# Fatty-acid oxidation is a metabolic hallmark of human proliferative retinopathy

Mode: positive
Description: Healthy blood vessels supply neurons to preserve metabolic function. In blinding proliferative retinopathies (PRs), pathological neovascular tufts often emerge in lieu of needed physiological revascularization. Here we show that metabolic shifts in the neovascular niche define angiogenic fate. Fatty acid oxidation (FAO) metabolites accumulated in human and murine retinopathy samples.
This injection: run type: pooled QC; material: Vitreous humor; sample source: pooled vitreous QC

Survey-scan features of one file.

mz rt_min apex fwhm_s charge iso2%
218.211 6.27 2.0e5 4 - -
295.202 6.27 1.1e5 3 - -
134.032 6.28 3.6e5 4 - -
262.091 6.28 1.1e5 6 - -
142.097 6.29 2.9e5 22 - -
271.274 6.30 3.4e5 4 1 -
86.096 6.30 2.3e5 4 - -
205.050 6.30 1.1e5 5 - -
305.158 6.30 3.8e5 25 1 -
341.352 6.30 2.0e5 3 1 -
255.116 6.31 5.6e5 4 1 -
167.013 6.31 1.4e5 77 - -
623.954 6.31 1.0e5 6 2 -
138.995 6.32 1.3e6 15 1 -
236.177 6.32 7.7e5 4 1 -
159.969 6.32 6.5e5 25 - -
184.985 6.32 5.7e5 11 - -
131.930 6.32 3.0e5 2 - -
235.590 6.32 2.4e5 4 1 -
143.959 6.32 2.1e5 4 - -
234.773 6.32 1.3e5 4 - -
86.096 6.33 5.2e5 3 - -
86.095 6.33 1.4e5 5 - -
623.452 6.34 1.3e5 9 - -
364.121 6.35 1.6e6 2 1 -
342.139 6.35 4.3e5 3 - -
162.076 6.35 3.6e5 3 - -
202.068 6.35 2.7e5 3 - -
154.072 6.36 2.8e5 4 - -
157.134 6.37 1.2e5 24 - -
217.107 6.38 6.2e5 3 - -
114.091 6.39 7.9e5 15 - -
184.064 6.39 9.9e4 4 - -
130.159 6.40 1.3e6 12 - -
130.050 6.40 1.0e6 4 - -
152.071 6.40 1.0e6 2 - -
172.956 6.40 9.0e5 3 - -
165.113 6.40 6.3e5 20 - -
162.076 6.40 5.0e5 3 - -
227.175 6.40 4.4e5 2 - -
505.218 6.40 4.1e5 7 1 -
114.066 6.40 4.0e5 2 - -
131.930 6.40 3.2e5 3 - -
174.953 6.40 2.8e5 3 - -
80.948 6.40 2.7e5 3 - -
125.986 6.40 2.1e5 32 - -
162.112 6.40 1.9e5 2 - -
144.065 6.40 1.8e5 2 - -
118.086 6.40 1.6e5 2 - -
126.022 6.40 1.5e5 3 - -
146.154 6.40 1.2e5 4 - -
72.081 6.40 9.7e4 13 - -
205.079 6.41 1.4e5 20 - -
148.112 6.41 9.7e4 4 - -
118.065 6.42 8.0e5 23 - -
100.050 6.43 1.3e6 3 1 -
645.465 6.43 1.3e5 7 1 -
214.085 6.43 1.1e5 3 - -
122.032 6.43 1.1e6 3 1 -
293.084 6.43 1.4e5 6 - -
274.180 6.43 1.1e5 3 - -
124.087 6.44 1.7e6 18 - -
184.985 6.44 3.7e5 5 - -
142.123 6.44 3.7e5 22 - -
214.084 6.46 1.1e5 14 - -
254.139 6.47 2.7e5 4 1 -
135.003 6.48 2.8e5 9 - -
285.290 6.49 2.0e5 4 1 -
523.855 6.49 1.2e5 4 1 -
150.091 6.50 2.4e5 4 - -
168.102 6.50 1.6e5 4 - -
184.144 6.50 1.3e5 12 - -
129.052 6.50 1.1e5 10 - -
157.083 6.50 1.0e5 14 - -
246.108 6.50 8.1e5 2 1 -
385.379 6.50 7.0e5 4 1 -
87.055 6.50 5.6e5 9 - -
172.956 6.50 5.4e5 2 - -
131.930 6.50 1.7e5 2 - -
364.121 6.50 1.5e5 3 - -
174.953 6.50 1.4e5 2 - -
268.090 6.51 5.0e5 4 1 -
498.401 6.51 2.2e5 4 1 -
475.325 6.52 9.3e5 4 1 3
116.107 6.52 1.3e5 16 - -
265.089 6.52 1.1e5 6 - -
476.306 6.54 8.4e5 5 1 -
138.091 6.54 3.8e5 5 - -
219.013 6.54 1.4e5 4 - -
144.138 6.54 1.3e5 3 - -
90.977 6.54 1.0e5 9 - -
100.112 6.55 1.2e6 4 1 -
156.138 6.55 2.7e5 5 - -
160.133 6.55 1.5e5 3 - -
125.090 6.55 1.4e5 34 - -
291.045 6.56 1.4e6 6 1 -
217.014 6.56 3.3e5 4 - -
83.085 6.56 1.4e5 5 - -
138.995 6.57 1.2e6 10 - -
184.985 6.57 6.9e5 3 - -
